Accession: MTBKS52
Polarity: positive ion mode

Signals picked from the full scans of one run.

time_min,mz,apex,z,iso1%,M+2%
17.21,487.368,3.2e1,-,-,-
17.21,676.685,2.3e1,-,-,-
17.21,565.550,2.1e1,-,-,-
17.21,391.284,1.9e1,-,-,-
17.21,716.709,1.7e1,-,-,-
17.21,587.530,1.5e1,-,-,-
17.21,470.466,6.1e0,-,-,-
17.22,634.626,4.5e1,-,-,-
17.22,596.607,3.9e1,-,-,-
17.22,582.594,3.7e1,-,-,-
17.22,604.574,3.7e1,-,-,-
17.22,399.313,3.4e1,-,-,-
17.22,487.357,3.2e1,-,-,-
17.22,611.639,1.1e1,-,-,-
17.23,632.616,2.9e1,-,-,-
17.23,526.532,2.7e1,-,-,-
17.23,170.100,1.2e1,-,-,-
17.23,589.537,1.1e1,-,-,-
17.24,666.687,2.2e1,-,-,-
17.24,621.622,1.9e1,-,-,-
17.24,567.567,1.8e1,-,-,-
17.24,647.628,1.6e1,-,-,-
17.24,706.712,1.5e1,-,-,-
17.24,617.599,1.1e1,-,-,-
17.24,569.464,7.4e0,-,-,-
17.25,564.554,3.4e1,-,-,-
17.25,674.667,2.1e1,-,-,-
17.25,591.554,2.1e1,-,-,-
17.25,331.221,1.5e1,-,-,-
17.25,513.433,7.1e0,-,-,-
17.25,273.173,3.7e1,-,-,-
17.25,562.525,3.1e1,-,-,-
17.25,524.523,2.7e1,-,-,-
17.25,102.089,2.2e1,-,-,-
17.25,637.632,1.7e1,-,-,-
17.25,574.552,1.7e1,-,-,-
17.25,359.236,1.5e1,-,-,-
17.25,927.236,6.1e0,-,-,-
17.26,648.648,3.9e1,-,-,-
17.26,638.673,2.9e1,-,-,-
17.26,619.606,1.0e1,-,-,-
17.27,606.599,3.7e1,-,-,-
17.27,355.286,3.2e1,-,-,-
17.27,638.638,2.8e1,-,-,-
17.27,217.106,2.5e1,-,-,-
17.27,652.665,2.1e1,-,-,-
17.27,539.541,1.9e1,-,-,-
17.27,570.604,1.5e1,-,-,-
17.27,687.646,6.1e0,-,-,-
17.28,124.087,1.5e1,-,-,-
17.28,625.652,1.5e1,-,-,-
17.28,145.982,8.1e0,-,-,-
17.29,540.553,2.5e1,-,-,-
17.29,520.474,2.1e1,-,-,-
17.29,591.540,1.7e1,-,-,-
17.29,627.545,1.6e1,-,-,-
17.29,509.494,1.1e1,-,-,-
17.30,443.334,3.9e1,-,-,-
17.30,594.593,3.8e1,-,-,-
17.30,550.532,2.7e1,-,-,-
17.30,658.633,2.1e1,-,-,-
17.30,625.628,1.7e1,-,-,-
17.30,629.554,1.5e1,-,-,-
17.31,564.545,3.7e1,-,-,-
17.31,399.312,3.3e1,-,-,-
17.31,693.709,8.6e0,-,-,-
17.31,540.436,7.2e0,-,-,-
17.32,632.608,3.1e1,-,-,-
17.32,611.634,1.8e1,-,-,-
17.32,301.166,7.9e0,-,-,-
17.33,265.967,2.6e1,-,-,-
17.33,105.953,1.2e1,-,-,-
17.34,634.634,4.7e1,-,-,-
17.34,413.277,3.2e1,-,-,-
17.34,582.588,3.1e1,-,-,-
17.34,646.628,2.7e1,-,-,-
17.34,630.591,2.5e1,-,-,-
17.34,561.507,1.9e1,-,-,-
17.34,612.592,1.8e1,-,-,-
17.34,112.114,7.1e0,-,-,-
17.34,580.580,4.5e1,-,-,-
17.34,660.653,3.1e1,-,-,-
17.34,226.952,2.8e1,-,-,-
17.34,551.538,2.0e1,-,-,-
17.34,215.132,1.9e1,-,-,-
17.34,111.019,1.5e1,-,-,-
17.34,326.876,1.3e1,-,-,-
17.35,146.984,3.9e1,-,-,-
17.35,588.543,2.8e1,-,-,-
17.35,616.576,2.6e1,-,-,-
17.35,577.543,2.1e1,-,-,-
17.35,703.709,1.0e1,-,-,-
17.35,147.938,9.1e0,-,-,-
17.36,399.315,3.0e1,-,-,-
17.36,704.690,1.6e1,-,-,-
17.36,619.460,1.2e1,-,-,-
17.37,552.553,4.4e1,-,-,-
17.37,578.561,4.1e1,-,-,-
17.37,564.539,3.1e1,-,-,-
17.37,568.584,2.9e1,-,-,-
17.37,595.600,2.5e1,-,-,-
17.37,593.594,1.9e1,-,-,-
17.37,393.297,1.4e1,-,-,-
17.37,362.918,8.1e0,-,-,-
17.38,664.663,2.9e1,-,-,-
17.38,647.642,1.9e1,-,-,-
17.39,606.587,4.4e1,-,-,-
17.39,618.595,3.4e1,-,-,-
17.39,531.404,3.1e1,-,-,-
17.39,526.532,2.8e1,-,-,-
17.39,129.987,2.2e1,-,-,-
17.40,565.541,2.3e1,-,-,-
17.40,124.091,1.8e1,-,-,-
17.40,506.467,1.7e1,-,-,-
17.40,600.544,1.7e1,-,-,-
17.40,558.501,1.6e1,-,-,-
17.40,682.623,1.4e1,-,-,-
17.40,136.022,1.0e1,-,-,-
17.40,486.264,1.0e1,-,-,-
17.40,675.501,6.1e0,-,-,-
17.41,608.605,4.6e1,-,-,-
17.41,594.593,4.3e1,-,-,-
17.41,578.555,4.1e1,-,-,-
17.41,566.573,3.6e1,-,-,-
17.41,217.106,2.5e1,-,-,-
17.42,622.629,4.6e1,-,-,-
17.42,620.607,4.2e1,-,-,-
17.42,540.541,3.0e1,-,-,-
17.42,574.526,2.6e1,-,-,-
17.42,690.678,2.2e1,-,-,-
17.42,510.505,1.8e1,-,-,-
17.42,561.516,1.8e1,-,-,-
17.42,512.520,1.6e1,-,-,-
17.42,570.466,1.5e1,-,-,-
17.42,746.737,8.1e0,-,-,-
17.43,630.606,2.5e1,-,-,-
17.43,522.516,1.9e1,-,-,-
17.43,124.085,1.0e1,-,-,-
17.43,528.549,6.5e0,-,-,-
17.43,173.081,1.1e1,-,-,-
17.43,511.500,1.0e1,-,-,-
17.44,564.550,3.1e1,-,-,-
17.44,562.535,2.8e1,-,-,-
17.44,623.623,2.2e1,-,-,-
17.44,129.991,1.9e1,-,-,-
17.45,566.562,4.4e1,-,-,-
17.45,602.566,3.4e1,-,-,-
17.45,582.598,2.8e1,-,-,-
17.45,628.586,2.0e1,-,-,-
17.45,751.532,7.1e0,-,-,-
17.45,721.571,7.1e0,-,-,-
17.46,674.658,3.0e1,-,-,-
17.46,560.508,2.2e1,-,-,-
17.46,617.582,1.9e1,-,-,-
17.46,430.911,9.1e0,-,-,-
17.47,487.380,1.9e1,-,-,-
17.47,170.099,1.1e1,-,-,-
17.47,687.646,9.1e0,-,-,-
17.47,188.963,6.1e0,-,-,-
17.48,662.661,3.2e1,-,-,-
17.48,554.561,2.9e1,-,-,-
17.48,644.599,2.4e1,-,-,-
17.48,498.507,1.5e1,-,-,-
17.48,541.524,1.3e1,-,-,-
17.48,665.692,1.1e1,-,-,-
17.49,606.598,4.3e1,-,-,-
17.49,622.618,3.8e1,-,-,-
17.49,618.597,2.9e1,-,-,-
17.49,339.349,2.4e1,-,-,-
17.49,103.956,2.1e1,-,-,-
17.49,637.647,1.8e1,-,-,-
17.49,575.547,1.1e1,-,-,-
17.50,217.106,2.6e1,-,-,-
17.50,534.499,2.0e1,-,-,-
17.50,702.676,1.9e1,-,-,-
17.50,640.551,1.9e1,-,-,-
17.50,546.504,1.6e1,-,-,-
17.51,565.550,2.1e1,-,-,-
17.51,577.553,1.8e1,-,-,-
17.51,519.459,1.1e1,-,-,-
17.52,604.574,3.4e1,-,-,-
17.52,652.667,2.2e1,-,-,-
17.52,567.564,2.1e1,-,-,-
17.52,542.558,1.6e1,-,-,-
17.52,513.417,1.4e1,-,-,-
17.52,147.943,9.0e0,-,-,-
17.53,215.128,2.5e1,-,-,-
17.53,553.557,2.0e1,-,-,-
17.53,585.504,1.4e1,-,-,-
17.53,689.709,1.3e1,-,-,-
17.53,136.023,1.1e1,-,-,-
17.53,700.657,1.1e1,-,-,-
17.53,562.529,3.4e1,-,-,-
17.53,538.538,3.0e1,-,-,-
17.53,265.968,3.0e1,-,-,-
17.53,601.535,1.6e1,-,-,-
17.53,750.681,8.5e0,-,-,-
17.53,464.415,6.1e0,-,-,-
17.54,634.634,3.8e1,-,-,-
17.54,646.620,3.4e1,-,-,-
